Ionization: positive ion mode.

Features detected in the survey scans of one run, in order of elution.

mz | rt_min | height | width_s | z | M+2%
676.792 | 0.33 | 2.8e3 | 1 | - | -
428.826 | 0.33 | 2.0e4 | 1 | - | -
124.922 | 0.33 | 1.8e4 | 1 | - | -
394.877 | 0.33 | 1.8e4 | 1 | - | -
444.798 | 0.33 | 1.5e4 | 1 | - | -
662.739 | 0.33 | 1.5e4 | 1 | - | -
528.763 | 0.33 | 1.4e4 | 1 | - | -
594.751 | 0.33 | 1.3e4 | 1 | - | -
730.726 | 0.33 | 1.3e4 | 1 | - | -
614.821 | 0.33 | 5.7e3 | 1 | - | -
319.021 | 0.33 | 5.6e3 | 1 | - | -
233.987 | 0.33 | 5.3e3 | 1 | - | -
392.950 | 0.33 | 4.0e3 | 1 | - | -
179.092 | 0.33 | 3.0e3 | 2 | - | -
371.032 | 0.33 | 3.0e3 | 2 | - | -
257.893 | 0.34 | 1.7e4 | 1 | - | -
197.101 | 0.34 | 4.0e3 | 2 | - | -
203.933 | 0.34 | 2.1e4 | 2 | - | -
213.077 | 0.34 | 2.0e4 | 2 | - | -
196.880 | 0.34 | 1.7e4 | 1 | - | -
217.940 | 0.34 | 1.5e4 | 1 | - | -
156.887 | 0.34 | 6.9e3 | 1 | - | -
382.914 | 0.34 | 5.8e3 | 2 | - | -
180.904 | 0.34 | 4.5e3 | 2 | - | -
366.906 | 0.35 | 2.0e4 | 1 | - | -
380.913 | 0.35 | 1.6e4 | 1 | - | -
385.004 | 0.35 | 1.4e4 | 1 | - | -
162.957 | 0.35 | 9.8e3 | 2 | - | -
365.911 | 0.35 | 4.8e3 | 1 | - | -
157.108 | 0.35 | 4.6e3 | 2 | - | -
185.960 | 0.35 | 2.1e4 | 2 | - | -
137.071 | 0.35 | 1.9e4 | 2 | - | -
203.054 | 0.35 | 1.6e4 | 1 | - | -
399.146 | 0.35 | 1.6e4 | 1 | 1 | -
358.189 | 0.35 | 1.5e4 | 1 | - | -
479.961 | 0.35 | 1.2e4 | 1 | - | -
169.986 | 0.35 | 1.1e4 | 2 | - | -
374.100 | 0.35 | 1.0e4 | 1 | - | -
350.932 | 0.35 | 1.0e4 | 1 | - | -
189.136 | 0.35 | 8.4e3 | 1 | - | -
326.981 | 0.35 | 7.9e3 | 1 | - | -
513.906 | 0.35 | 6.9e3 | 1 | - | -
497.931 | 0.35 | 5.7e3 | 1 | - | -
336.951 | 0.35 | 4.7e3 | 2 | - | -
333.185 | 0.35 | 4.6e3 | 2 | - | -
468.897 | 0.35 | 4.5e3 | 2 | - | -
281.031 | 0.35 | 4.3e3 | 2 | - | -
169.058 | 0.35 | 3.7e3 | 1 | - | -
495.933 | 0.36 | 1.6e4 | 2 | - | -
430.009 | 0.36 | 1.6e4 | 2 | - | -
414.006 | 0.36 | 1.4e4 | 2 | - | -
147.077 | 0.36 | 1.3e4 | 2 | - | -
435.993 | 0.36 | 1.2e4 | 1 | - | -
367.140 | 0.36 | 9.9e3 | 1 | - | -
124.999 | 0.36 | 9.2e3 | 1 | - | -
446.007 | 0.36 | 7.5e3 | 2 | - | -
288.986 | 0.36 | 5.5e3 | 2 | - | -
571.027 | 0.36 | 4.4e3 | 1 | - | -
555.039 | 0.36 | 4.4e3 | 1 | - | -
483.954 | 0.36 | 4.3e3 | 2 | - | -
142.026 | 0.36 | 4.1e3 | 2 | - | -
398.035 | 0.36 | 4.1e3 | 3 | - | -
241.032 | 0.36 | 3.9e3 | 3 | - | -
391.196 | 0.36 | 3.7e3 | 2 | - | -
243.076 | 0.36 | 3.1e3 | 1 | - | -
413.125 | 0.36 | 3.1e3 | 2 | - | -
614.972 | 0.36 | 3.0e3 | 2 | - | -
298.995 | 0.36 | 1.8e4 | 2 | - | -
159.077 | 0.36 | 1.6e4 | 2 | - | -
276.157 | 0.36 | 1.1e4 | 1 | - | -
102.054 | 0.36 | 1.0e4 | 1 | - | -
304.162 | 0.36 | 7.3e3 | 3 | - | -
311.022 | 0.36 | 6.3e3 | 2 | - | -
371.994 | 0.36 | 6.1e3 | 2 | - | -
340.023 | 0.36 | 5.5e3 | 2 | - | -
402.968 | 0.36 | 5.5e3 | 1 | - | -
204.997 | 0.36 | 5.3e3 | 2 | - | -
320.977 | 0.36 | 4.9e3 | 3 | - | -
549.058 | 0.36 | 3.8e3 | 1 | - | -
652.084 | 0.36 | 3.4e3 | 1 | - | -
565.028 | 0.36 | 3.4e3 | 2 | - | -
344.087 | 0.37 | 1.9e4 | 3 | - | -
126.022 | 0.37 | 1.8e4 | 2 | - | -
334.038 | 0.37 | 1.2e4 | 3 | - | -
284.081 | 0.37 | 9.6e3 | 2 | - | -
255.068 | 0.37 | 5.4e3 | 2 | - | -
261.948 | 0.37 | 4.7e3 | 7 | - | -
408.037 | 0.37 | 3.9e3 | 2 | - | -
359.928 | 0.37 | 3.3e3 | 4 | - | -
360.073 | 0.37 | 3.2e3 | 3 | - | -
356.019 | 0.37 | 3.2e3 | 3 | - | -
114.066 | 0.37 | 1.2e4 | 2 | - | -
487.040 | 0.37 | 7.9e3 | 2 | - | -
292.112 | 0.37 | 6.9e3 | 2 | - | -
129.066 | 0.37 | 6.4e3 | 2 | - | -
381.967 | 0.37 | 3.7e3 | 2 | - | -
171.150 | 0.38 | 1.4e4 | 2 | - | -
228.978 | 0.38 | 1.0e4 | 3 | - | -
274.093 | 0.38 | 8.4e3 | 2 | - | -
503.011 | 0.38 | 7.5e3 | 1 | - | -
352.066 | 0.38 | 6.8e3 | 2 | - | -
563.022 | 0.38 | 4.9e3 | 2 | - | -
584.169 | 0.38 | 4.7e3 | 2 | - | -
590.066 | 0.38 | 4.5e3 | 1 | - | -
612.051 | 0.38 | 4.1e3 | 1 | - | -
568.190 | 0.38 | 3.4e3 | 2 | - | -
326.959 | 0.38 | 3.2e3 | 2 | - | -
308.093 | 0.38 | 1.1e4 | 2 | - | -
689.221 | 0.38 | 9.2e3 | 2 | - | -
102.091 | 0.38 | 8.7e3 | 1 | - | -
369.252 | 0.38 | 7.1e3 | 2 | 1 | -
314.082 | 0.38 | 6.7e3 | 2 | - | -
317.195 | 0.38 | 5.8e3 | 2 | - | -
233.027 | 0.38 | 3.9e3 | 6 | - | -
706.198 | 0.38 | 3.8e3 | 1 | - | -
295.998 | 0.38 | 3.8e3 | 3 | - | -
330.065 | 0.38 | 3.2e3 | 2 | - | -
186.108 | 0.39 | 1.8e4 | 1 | 1 | -
276.123 | 0.39 | 1.6e4 | 2 | - | -
362.017 | 0.39 | 1.5e4 | 2 | - | -
324.061 | 0.39 | 1.3e4 | 2 | - | -
403.087 | 0.39 | 1.1e4 | 2 | - | -
346.044 | 0.39 | 9.3e3 | 2 | - | -
484.122 | 0.39 | 7.9e3 | 1 | - | -
329.196 | 0.39 | 7.1e3 | 3 | - | -
333.145 | 0.39 | 5.6e3 | 2 | - | -
345.219 | 0.39 | 4.6e3 | 1 | - | -
409.010 | 0.39 | 4.2e3 | 3 | - | -
374.220 | 0.39 | 4.2e3 | 2 | - | -
867.243 | 0.39 | 4.0e3 | 1 | - | -
488.261 | 0.39 | 3.8e3 | 2 | 1 | -
388.232 | 0.39 | 3.5e3 | 2 | - | -
138.054 | 0.39 | 3.4e3 | 3 | - | -
417.250 | 0.39 | 2.8e3 | 2 | - | -
188.128 | 0.40 | 2.1e4 | 1 | 1 | -
228.081 | 0.40 | 1.9e4 | 2 | - | -
348.412 | 0.40 | 1.9e4 | 1 | - | -
402.025 | 0.40 | 1.6e4 | 2 | - | -
112.051 | 0.40 | 1.5e4 | 2 | - | -
176.038 | 0.40 | 1.4e4 | 3 | - | -
347.028 | 0.40 | 1.3e4 | 2 | - | -
315.062 | 0.40 | 1.2e4 | 2 | - | -
416.234 | 0.40 | 1.2e4 | 2 | - | -
363.004 | 0.40 | 1.1e4 | 2 | - | -
238.039 | 0.40 | 1.1e4 | 2 | - | -
360.227 | 0.40 | 8.3e3 | 2 | - | -
560.286 | 0.40 | 7.8e3 | 1 | - | -
517.269 | 0.40 | 7.3e3 | 1 | - | -
386.241 | 0.40 | 7.3e3 | 2 | - | -
306.133 | 0.40 | 6.8e3 | 2 | - | -
484.000 | 0.40 | 6.7e3 | 2 | - | -
327.070 | 0.40 | 6.6e3 | 2 | - | -
385.131 | 0.40 | 6.5e3 | 2 | - | -
343.213 | 0.40 | 5.8e3 | 2 | - | -
119.035 | 0.40 | 5.5e3 | 1 | - | -
441.113 | 0.40 | 5.5e3 | 1 | - | -
88.021 | 0.40 | 5.0e3 | 2 | - | -
423.992 | 0.40 | 4.6e3 | 2 | - | -
272.173 | 0.40 | 4.0e3 | 2 | - | -
331.210 | 0.40 | 3.8e3 | 2 | - | -
303.206 | 0.40 | 3.7e3 | 2 | - | -
499.991 | 0.40 | 3.4e3 | 2 | - | -
390.242 | 0.40 | 3.2e3 | 2 | - | -
194.049 | 0.40 | 3.1e3 | 2 | - | -
581.978 | 0.40 | 3.0e3 | 1 | - | -
373.220 | 0.40 | 2.9e3 | 2 | - | -
479.064 | 0.40 | 2.9e3 | 2 | - | -
172.133 | 0.40 | 6.3e3 | 2 | - | -
408.017 | 0.40 | 5.5e3 | 2 | - | -
192.160 | 0.40 | 5.2e3 | 2 | - | -
234.911 | 0.40 | 4.3e3 | 5 | - | -
312.966 | 0.40 | 3.4e3 | 8 | - | -
389.240 | 0.40 | 3.0e3 | 2 | - | -
405.212 | 0.41 | 2.2e4 | 2 | 1 | -
146.028 | 0.41 | 1.0e4 | 2 | - | -
192.033 | 0.41 | 5.9e3 | 3 | - | -
275.939 | 0.41 | 5.3e3 | 5 | - | -
154.942 | 0.41 | 3.3e3 | 5 | - | -
222.031 | 0.41 | 2.7e3 | 3 | - | -
193.931 | 0.42 | 8.8e3 | 8 | - | -
207.988 | 0.42 | 3.3e3 | 3 | - | -
161.981 | 0.42 | 7.4e3 | 8 | 1 | -
265.023 | 0.42 | 3.7e3 | 6 | - | -
270.952 | 0.43 | 5.7e3 | 6 | - | -
163.969 | 0.43 | 4.1e3 | 4 | - | -
261.057 | 0.43 | 3.9e3 | 3 | - | -
292.201 | 0.43 | 3.9e3 | 4 | - | -
207.986 | 0.43 | 3.5e3 | 9 | - | -
147.114 | 0.43 | 3.1e3 | 6 | - | -
189.018 | 0.43 | 2.8e3 | 7 | - | -
204.997 | 0.44 | 1.1e4 | 8 | - | -
223.965 | 0.44 | 4.4e3 | 8 | - | -
218.151 | 0.44 | 3.7e3 | 4 | - | -
179.991 | 0.45 | 4.3e3 | 10 | - | -
195.970 | 0.45 | 1.7e4 | 10 | - | -
169.037 | 0.46 | 3.5e3 | 4 | - | -
203.003 | 0.46 | 3.3e3 | 2 | - | -
442.967 | 0.46 | 3.0e3 | 7 | - | -
218.983 | 0.47 | 1.1e4 | 5 | 1 | -
646.045 | 0.47 | 9.9e3 | 5 | - | -
630.077 | 0.47 | 3.4e3 | 5 | 1 | -
172.977 | 0.48 | 4.1e3 | 6 | - | -
156.042 | 0.49 | 6.4e3 | 4 | - | -
176.038 | 0.49 | 3.8e3 | 3 | - | -
223.008 | 0.49 | 3.0e3 | 5 | - | -
218.154 | 0.49 | 3.7e3 | 3 | - | -
362.996 | 0.50 | 1.1e4 | 2 | - | -
347.028 | 0.50 | 1.0e4 | 2 | - | -
404.019 | 0.50 | 4.9e3 | 3 | - | -
460.971 | 0.50 | 4.4e3 | 4 | 1 | -
112.007 | 0.50 | 4.0e3 | 6 | - | -
137.516 | 0.50 | 2.8e3 | 3 | - | -
199.022 | 0.50 | 2.8e3 | 4 | - | -
422.032 | 0.50 | 2.7e3 | 3 | - | -
128.951 | 0.51 | 1.3e4 | 8 | - | -
381.001 | 0.51 | 5.7e3 | 3 | - | -
325.046 | 0.51 | 4.8e3 | 3 | - | -
111.009 | 0.51 | 2.7e3 | 7 | - | -
142.976 | 0.51 | 3.7e3 | 7 | - | -
123.040 | 0.51 | 3.7e3 | 7 | - | -
160.986 | 0.51 | 2.7e3 | 5 | - | -
159.968 | 0.52 | 5.2e3 | 5 | - | -
167.015 | 0.52 | 3.9e3 | 7 | - | -
188.126 | 0.52 | 2.8e3 | 2 | - | -
194.155 | 0.52 | 1.2e4 | 2 | - | -
280.098 | 0.52 | 1.0e4 | 3 | - | -
151.034 | 0.52 | 7.9e3 | 1 | - | -
185.023 | 0.52 | 4.3e3 | 4 | - | -
255.945 | 0.52 | 2.7e3 | 6 | - | -
160.134 | 0.53 | 1.0e4 | 3 | - | -
278.105 | 0.53 | 6.1e3 | 2 | - | -
202.039 | 0.53 | 5.6e3 | 2 | - | -
182.985 | 0.53 | 2.7e3 | 7 | - | -
202.518 | 0.53 | 3.6e3 | 3 | - | -
404.029 | 0.54 | 1.1e4 | 1 | - | -
445.057 | 0.54 | 8.2e3 | 2 | - | -
483.991 | 0.54 | 6.3e3 | 1 | - | -
733.088 | 0.54 | 6.0e3 | 1 | - | -
386.236 | 0.54 | 5.9e3 | 1 | - | -
515.146 | 0.54 | 5.4e3 | 2 | 2 | -
432.025 | 0.54 | 5.3e3 | 2 | - | -
546.298 | 0.54 | 3.2e3 | 1 | - | -
334.123 | 0.54 | 2.9e3 | 2 | - | -
176.123 | 0.54 | 2.8e3 | 2 | - | -
416.225 | 0.54 | 1.9e4 | 1 | - | -
112.050 | 0.54 | 1.7e4 | 2 | - | -
402.015 | 0.54 | 1.7e4 | 2 | 1 | -
228.081 | 0.54 | 1.6e4 | 2 | - | -
186.111 | 0.54 | 1.5e4 | 1 | - | -
205.099 | 0.54 | 1.5e4 | 2 | - | -
119.034 | 0.54 | 1.2e4 | 1 | - | -
327.066 | 0.54 | 7.3e3 | 2 | - | -
362.182 | 0.54 | 6.8e3 | 1 | 1 | -
304.159 | 0.54 | 6.8e3 | 2 | - | -
499.983 | 0.54 | 6.7e3 | 3 | - | -
196.987 | 0.54 | 6.1e3 | 2 | - | -
749.073 | 0.54 | 6.0e3 | 1 | - | -
711.131 | 0.54 | 5.6e3 | 2 | - | -
484.116 | 0.54 | 5.5e3 | 1 | - | -
172.132 | 0.54 | 5.4e3 | 2 | - | -
734.078 | 0.54 | 4.5e3 | 2 | - | -
250.961 | 0.54 | 4.4e3 | 3 | - | -
302.520 | 0.54 | 4.3e3 | 2 | - | -
498.040 | 0.54 | 3.9e3 | 1 | - | -
254.001 | 0.54 | 3.7e3 | 3 | - | -
340.995 | 0.54 | 3.5e3 | 2 | - | -
765.061 | 0.54 | 3.5e3 | 2 | - | -
362.009 | 0.54 | 3.3e3 | 3 | - | -
347.154 | 0.54 | 3.2e3 | 2 | - | -
473.247 | 0.54 | 3.2e3 | 1 | - | -
527.031 | 0.54 | 2.8e3 | 2 | - | -
295.021 | 0.54 | 2.7e3 | 2 | - | -
203.142 | 0.55 | 1.2e4 | 2 | - | -
287.979 | 0.55 | 1.1e4 | 3 | - | -
324.057 | 0.55 | 7.3e3 | 2 | - | -
420.021 | 0.55 | 6.2e3 | 3 | - | -
405.010 | 0.55 | 5.7e3 | 4 | - | -
750.060 | 0.55 | 5.4e3 | 2 | - | -
192.159 | 0.55 | 5.2e3 | 2 | - | -
239.022 | 0.55 | 5.0e3 | 2 | - | -
405.205 | 0.55 | 4.5e3 | 2 | - | -
476.056 | 0.55 | 3.6e3 | 2 | - | -
596.173 | 0.55 | 3.4e3 | 3 | 2 | -
443.035 | 0.55 | 2.8e3 | 2 | - | -
226.961 | 0.55 | 2.1e4 | 3 | - | -
170.012 | 0.55 | 2.0e4 | 3 | - | -
110.974 | 0.55 | 1.9e4 | 3 | - | -
309.049 | 0.55 | 1.1e4 | 2 | - | -
387.006 | 0.55 | 1.1e4 | 2 | - | -
484.976 | 0.55 | 5.2e3 | 3 | - | -
461.052 | 0.55 | 4.5e3 | 2 | - | -
712.118 | 0.55 | 4.3e3 | 2 | - | -
206.034 | 0.55 | 4.1e3 | 3 | - | -
428.029 | 0.55 | 3.6e3 | 3 | - | -
477.029 | 0.55 | 2.9e3 | 2 | - | -
448.014 | 0.55 | 2.9e3 | 3 | - | -
180.543 | 0.55 | 2.9e3 | 3 | - | -
188.023 | 0.56 | 1.8e4 | 3 | - | -
290.135 | 0.56 | 7.0e3 | 3 | - | -
173.011 | 0.56 | 5.4e3 | 2 | - | -
154.034 | 0.56 | 4.9e3 | 3 | - | -
252.991 | 0.56 | 4.2e3 | 2 | - | -
244.971 | 0.56 | 4.2e3 | 3 | - | -
139.018 | 0.56 | 3.7e3 | 7 | - | -
252.055 | 0.56 | 3.6e3 | 3 | - | -
316.988 | 0.56 | 3.5e3 | 2 | - | -
214.520 | 0.56 | 3.4e3 | 3 | - | -
393.010 | 0.56 | 3.2e3 | 3 | - | -
477.035 | 0.56 | 2.9e3 | 2 | - | -
146.995 | 0.56 | 2.9e3 | 3 | - | -
185.027 | 0.56 | 2.8e3 | 1 | - | -
277.032 | 0.56 | 1.1e4 | 2 | - | -
346.997 | 0.56 | 1.1e4 | 3 | - | -
297.018 | 0.56 | 5.1e3 | 2 | - | -
145.048 | 0.56 | 4.2e3 | 2 | - | -
393.002 | 0.56 | 4.0e3 | 3 | - | -
158.505 | 0.56 | 3.6e3 | 3 | - | -
191.982 | 0.56 | 3.1e3 | 3 | - | -
167.508 | 0.56 | 3.1e3 | 3 | - | -
183.006 | 0.56 | 2.9e3 | 2 | - | -
441.108 | 0.57 | 6.3e3 | 2 | - | -
96.043 | 0.57 | 7.7e3 | 2 | - | -
302.971 | 0.57 | 5.7e3 | 3 | - | -
80.049 | 0.57 | 2.9e3 | 2 | - | -
265.023 | 0.58 | 1.7e4 | 4 | - | -
324.045 | 0.59 | 6.6e3 | 2 | 1 | -
346.039 | 0.59 | 4.9e3 | 5 | - | -
523.040 | 0.59 | 4.6e3 | 3 | - | -
179.047 | 0.59 | 4.4e3 | 3 | - | -
205.021 | 0.60 | 1.6e4 | 3 | - | -
295.064 | 0.60 | 8.9e3 | 3 | 1 | -
156.019 | 0.60 | 8.2e3 | 2 | 2 | -
538.049 | 0.60 | 3.9e3 | 3 | 1 | -
206.021 | 0.60 | 3.8e3 | 3 | - | -
341.056 | 0.60 | 3.2e3 | 2 | - | -
401.066 | 0.60 | 3.2e3 | 2 | - | -
272.967 | 0.60 | 2.0e4 | 3 | - | -
193.002 | 0.60 | 1.9e4 | 3 | - | -
357.035 | 0.60 | 1.7e4 | 2 | 1 | -
237.989 | 0.60 | 1.4e4 | 3 | - | -
374.024 | 0.60 | 1.4e4 | 3 | - | -
409.000 | 0.60 | 1.2e4 | 2 | - | -
311.031 | 0.60 | 1.1e4 | 2 | 1 | -
117.518 | 0.60 | 8.1e3 | 3 | - | -
236.970 | 0.60 | 8.0e3 | 2 | - | -
120.018 | 0.60 | 6.6e3 | 3 | - | -
239.009 | 0.60 | 5.6e3 | 3 | - | -
94.039 | 0.60 | 3.8e3 | 3 | - | -
216.017 | 0.60 | 3.6e3 | 3 | - | -
207.019 | 0.60 | 3.2e3 | 2 | - | -
327.001 | 0.60 | 2.7e3 | 2 | - | -
374.029 | 0.61 | 1.2e4 | 3 | - | -
108.513 | 0.61 | 6.6e3 | 3 | - | -
87.999 | 0.61 | 3.6e3 | 2 | - | -
126.524 | 0.61 | 3.0e3 | 3 | - | -
291.994 | 0.61 | 2.9e3 | 3 | - | -
499.025 | 0.61 | 4.5e3 | 3 | - | -
422.027 | 0.63 | 2.8e3 | 10 | - | -
347.023 | 0.63 | 5.0e3 | 4 | - | -
262.060 | 0.63 | 4.1e3 | 3 | - | -
139.987 | 0.63 | 3.8e3 | 12 | - | -
213.015 | 0.63 | 3.4e3 | 4 | - | -
229.152 | 0.64 | 7.7e3 | 3 | - | -
404.015 | 0.64 | 5.9e3 | 9 | - | -
408.994 | 0.64 | 3.2e3 | 2 | - | -
218.980 | 0.65 | 4.4e3 | 4 | - | -
247.041 | 0.67 | 8.3e3 | 7 | - | -
150.077 | 0.67 | 3.4e3 | 3 | - | -
111.009 | 0.67 | 2.7e3 | 5 | - | -
405.209 | 0.67 | 1.8e4 | 3 | 1 | -
282.119 | 0.67 | 8.6e3 | 3 | 1 | -
223.029 | 0.68 | 1.0e4 | 5 | 2 | -
258.035 | 0.68 | 7.1e3 | 2 | - | -
227.035 | 0.68 | 5.3e3 | 3 | - | -
267.036 | 0.68 | 4.1e3 | 3 | - | -
255.026 | 0.68 | 3.7e3 | 3 | - | -
236.992 | 0.69 | 1.3e4 | 4 | - | -
250.093 | 0.69 | 1.0e4 | 4 | 1 | -
202.517 | 0.69 | 7.5e3 | 5 | - | -
232.013 | 0.69 | 7.5e3 | 4 | - | -
227.032 | 0.69 | 6.0e3 | 2 | - | -
167.996 | 0.69 | 6.0e3 | 3 | - | -
370.051 | 0.69 | 5.1e3 | 4 | - | -
84.044 | 0.69 | 4.9e3 | 3 | - | -
209.021 | 0.69 | 4.8e3 | 3 | - | -
229.973 | 0.69 | 4.6e3 | 4 | - | -
211.523 | 0.69 | 3.7e3 | 4 | - | -
269.529 | 0.69 | 3.5e3 | 3 | - | -
91.019 | 0.69 | 3.4e3 | 3 | - | -
239.050 | 0.69 | 3.0e3 | 4 | - | -
193.512 | 0.69 | 3.0e3 | 6 | - | -
121.991 | 0.69 | 2.8e3 | 3 | - | -
273.038 | 0.70 | 7.7e3 | 2 | - | -
241.156 | 0.70 | 7.5e3 | 4 | - | -
198.024 | 0.70 | 3.8e3 | 3 | - | -
262.057 | 0.70 | 4.1e3 | 3 | - | -
229.031 | 0.71 | 3.1e3 | 6 | - | -
326.058 | 0.72 | 4.0e3 | 8 | - | -
112.977 | 0.73 | 3.1e3 | 8 | - | -
128.951 | 0.74 | 1.6e4 | 211 | - | -
